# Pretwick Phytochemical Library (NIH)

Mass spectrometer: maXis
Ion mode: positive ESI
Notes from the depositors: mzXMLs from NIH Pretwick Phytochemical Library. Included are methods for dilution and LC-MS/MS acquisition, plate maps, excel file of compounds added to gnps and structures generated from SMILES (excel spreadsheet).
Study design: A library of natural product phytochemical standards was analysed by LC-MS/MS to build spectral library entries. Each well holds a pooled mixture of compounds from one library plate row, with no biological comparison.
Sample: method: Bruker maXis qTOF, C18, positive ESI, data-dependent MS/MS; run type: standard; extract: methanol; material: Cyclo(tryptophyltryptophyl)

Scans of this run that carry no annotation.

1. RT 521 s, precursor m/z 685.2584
peak_mz	rel. int.
683.5205	999
256.9597	805
683.4344	777
356.0999	749
173.0699	735
578.4535	735
133.9817	722
681.5214	722
683.5676	708
226.9558	652
629.1015	652
268.9745	624
616.3625	624
617.8458	624
648.4365	624
176.0723	610
682.4799	610
521.0571	597
554.8660	597
413.2175	583
525.3500	569
608.3939	569

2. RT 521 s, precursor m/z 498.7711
peak_mz	rel. int.
158.9668	999
383.2254	447
367.2005	421
115.1350	386
153.0549	377
184.8812	350
387.2019	342
129.9851	333
238.8813	315
319.6829	307
227.9659	298
263.2314	263
495.5590	263
467.2395	254
231.0987	245
140.1395	237
495.2002	237
455.3013	210
497.1729	193
497.2484	158
265.2664	70

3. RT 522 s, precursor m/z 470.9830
peak_mz	rel. int.
172.1158	999
116.0530	360
117.0585	210
469.3849	164
128.1390	138
173.1152	135
252.8923	91
154.8971	88
284.0242	86
468.3026	81
164.9047	80
204.0944	73
126.1227	70
210.0647	70
288.0229	68
362.1986	68
170.0983	67
289.0337	67
180.0372	63
174.1073	60
454.5498	60
135.9284	59

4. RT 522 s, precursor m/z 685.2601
peak_mz	rel. int.
311.2921	999
139.0742	851
226.9492	620
683.5466	592
619.4891	500
451.3095	481
661.7927	462
298.2862	453
541.1407	453
667.5857	444
113.1278	425
175.9535	425
101.0132	416
519.3877	416
299.0636	407
346.8763	407
297.2697	398
682.9716	398
371.1544	379
173.0746	370
239.8850	370
283.2614	370

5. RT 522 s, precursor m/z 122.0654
peak_mz	rel. int.
107.0740	999
106.0661	890
108.0767	500
120.0853	153
116.9143	101
119.0696	60

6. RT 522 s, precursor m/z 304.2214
peak_mz	rel. int.
212.2400	999
158.8330	404
248.1452	389
263.1700	349
273.1391	349
213.2381	333
177.0296	293
287.1377	293
233.0694	285
134.0969	278
290.1887	246
230.1224	230
296.3576	222
168.8279	151
224.0076	103

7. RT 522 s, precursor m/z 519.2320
peak_mz	rel. int.
517.3683	999
408.2437	563
274.9809	382
327.7466	369
107.0517	342
142.9786	342
296.1144	302
463.3799	295
130.1553	288
516.3655	288
188.1513	282
249.9543	282
429.3399	282
492.7583	268
407.2422	262
507.1181	262
220.9825	255
336.7102	241
385.1836	235
436.4207	235
107.9659	228
214.0526	228

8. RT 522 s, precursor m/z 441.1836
peak_mz	rel. int.
142.9429	999
371.1556	905
165.0632	886
261.1495	867
283.2600	773
438.2353	716
439.4026	697
315.1548	603
199.9409	584
355.1990	584
423.2051	584
382.1935	471
198.1803	452
354.1233	415
439.3150	377
184.0192	94

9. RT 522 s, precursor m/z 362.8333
peak_mz	rel. int.
284.2965	999
158.9663	403
360.2506	394
226.9581	327
186.1202	307
309.1455	298
130.1621	269
361.1237	144

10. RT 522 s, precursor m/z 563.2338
peak_mz	rel. int.
561.4002	999
158.9610	686
321.1826	313
296.3233	285
149.0143	280
282.2995	264
306.2270	264
348.1563	258
226.9564	252
305.1622	247
137.1330	241
275.0040	241
233.1940	236
289.8294	225
371.1467	225
561.0856	225
513.8857	214
561.5157	214
505.3582	209
224.8723	198
338.1580	198
357.1396	198

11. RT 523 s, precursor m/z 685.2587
peak_mz	rel. int.
158.9726	999
683.4324	624
439.1983	599
311.2908	483
683.5399	458
264.7059	450
283.2697	441
135.0042	408
642.4347	400
648.4212	391
670.4737	391
417.1754	383
352.8511	375
577.3755	375
267.0944	366
587.3619	366
619.5436	366
312.3012	358
568.2885	358
681.5398	358
174.8964	350
264.1524	350

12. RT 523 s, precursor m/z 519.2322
peak_mz	rel. int.
517.3746	999
407.2472	943
236.1697	603
171.0591	556
517.3280	490
247.0866	481
182.0885	453
515.5247	443
221.1128	433
222.0311	405
443.8318	377
493.4036	377
140.9866	358
251.1199	358
245.1134	349
408.2394	330
149.0434	320
351.9880	320
437.2338	320
147.9545	311
295.1152	311
338.3264	311
